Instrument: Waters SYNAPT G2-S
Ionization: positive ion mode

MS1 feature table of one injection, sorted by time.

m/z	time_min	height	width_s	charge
336.8578	0.38	3.2e2	20	-
457.7635	0.51	1.8e2	20	-
130.0864	0.63	8.3e3	38	-
156.0767	0.71	5.7e3	21	-
189.1595	0.71	1.5e3	30	-
110.0715	0.77	8.5e3	21	-
324.1283	0.77	8.2e3	18	-
127.0394	0.77	4.2e3	33	-
102.0914	0.77	3.5e3	33	-
144.0654	0.77	3.3e3	35	-
295.1483	0.77	1.9e3	30	-
306.1541	0.86	4.4e3	33	-
273.1438	0.86	3.8e3	26	-
291.1548	0.86	3.7e3	26	-
309.1644	0.86	2.8e3	30	-
129.1022	0.86	2.5e3	47	-
225.1226	0.86	1.9e3	35	-
147.1130	0.86	1.6e3	33	-
283.0177	0.92	6.5e3	21	-
483.1087	0.92	5.8e3	17	-
298.1858	1.00	8.6e3	17	-
399.1425	1.00	7.3e3	16	-
489.1117	1.00	6.4e3	25	-
825.1385	1.00	6.4e3	16	-
126.0222	1.00	5.5e3	30	-
270.0637	1.00	4.4e3	25	-
116.0710	1.00	3.3e3	38	-
401.1221	1.00	2.7e3	21	-
763.1454	1.00	2.7e3	17	-
125.0001	1.00	2.5e3	30	-
252.0530	1.00	2.3e3	21	-
175.1185	1.00	1.6e3	50	-
204.0862	1.00	1.4e3	55	-
809.1642	1.07	4.2e3	26	-
346.0405	1.07	4.1e3	17	-
277.1018	1.07	3.9e3	16	-
248.1119	1.07	3.8e3	12	-
148.0604	1.07	3.7e3	16	-
720.1355	1.07	3.5e3	16	-
558.0866	1.07	3.0e3	12	-
249.1346	1.07	2.5e3	21	-
185.0970	1.07	2.3e3	12	-
295.0985	1.07	1.7e3	21	-
281.1052	1.07	1.6e3	21	-
642.0788	1.07	1.5e3	21	-
347.0239	1.13	5.8e3	30	-
204.1228	1.13	4.6e3	30	-
304.1602	1.13	4.3e3	35	-
133.0319	1.13	3.1e3	24	-
353.0900	1.13	2.8e3	21	-
598.0298	1.13	2.3e3	29	-
176.1281	1.13	2.1e3	30	-
562.0891	1.13	2.0e3	24	-
150.0575	1.13	1.8e3	21	-
283.1206	1.13	1.6e3	21	-
388.0222	1.13	1.3e3	17	-
560.0760	1.21	6.4e3	29	1
717.1114	1.21	4.6e3	33	-
402.0187	1.21	4.6e3	33	-
234.9972	1.21	3.9e3	29	-
510.1211	1.21	3.1e3	26	-
711.1253	1.21	3.0e3	21	-
158.0436	1.21	2.9e3	38	-
739.0925	1.21	2.8e3	17	-
408.9878	1.21	2.3e3	26	-
146.0607	1.21	2.2e3	21	-
400.1304	1.21	2.1e3	17	-
740.0814	1.21	2.1e3	17	-
268.0851	1.21	2.1e3	22	-
135.0300	1.21	2.0e3	33	-
756.0474	1.21	1.9e3	17	-
241.0790	1.21	1.8e3	22	-
749.0447	1.21	1.7e3	17	-
498.9552	1.21	1.3e3	26	-
733.0778	1.21	1.3e3	17	-
192.0654	1.21	1.1e3	17	-
424.0021	1.21	1.0e3	17	-
470.0452	1.21	9.9e2	26	-
371.2398	1.21	9.7e2	21	-
622.0339	1.21	8.2e2	26	-
386.0454	1.27	9.6e3	26	-
333.1393	1.27	7.8e3	34	-
198.9671	1.27	6.6e3	12	-
364.0634	1.27	6.1e3	29	-
491.1719	1.27	5.4e3	22	-
404.1734	1.27	5.3e3	12	-
241.9921	1.27	4.9e3	12	-
582.0579	1.27	4.9e3	29	1
832.3050	1.27	4.9e3	22	1
401.9879	1.27	4.1e3	26	1
584.0739	1.27	4.0e3	21	-
718.0973	1.27	3.8e3	17	-
696.1137	1.27	3.5e3	21	-
362.1301	1.27	3.0e3	26	-
200.9655	1.27	3.0e3	12	-
542.0649	1.27	2.2e3	41	-
733.1067	1.27	2.1e3	17	-
103.9560	1.27	1.9e3	29	-
169.0356	1.27	1.8e3	21	-
139.0506	1.27	1.6e3	21	-
